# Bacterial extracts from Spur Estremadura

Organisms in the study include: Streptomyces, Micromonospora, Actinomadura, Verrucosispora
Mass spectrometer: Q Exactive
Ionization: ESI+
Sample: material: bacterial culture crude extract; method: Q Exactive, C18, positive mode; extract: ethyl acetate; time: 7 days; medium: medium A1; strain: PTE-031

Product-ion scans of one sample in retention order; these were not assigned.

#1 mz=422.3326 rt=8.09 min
strong (>30%): 198.091 310.216 422.336
medium (5-30%): 134.096 381.319
weak (<5%): 337.273 377.287

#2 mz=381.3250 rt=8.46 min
strong (>30%): 284.295 381.329
medium (5-30%): 340.357

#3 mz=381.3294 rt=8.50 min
strong (>30%): 284.294 381.331
medium (5-30%): 340.357
weak (<5%): 145.043

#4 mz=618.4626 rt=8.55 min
strong (>30%): 393.290 420.326 533.410
medium (5-30%): 168.081 308.200 392.330 394.346 505.416

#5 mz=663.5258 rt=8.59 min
strong (>30%): 393.290 420.326 505.415 533.410
medium (5-30%): 80.948 308.201 392.330 618.462
weak (<5%): 394.346

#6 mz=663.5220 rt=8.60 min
strong (>30%): 393.290 420.326 533.410
medium (5-30%): 80.948 308.200 394.348 505.415 618.461
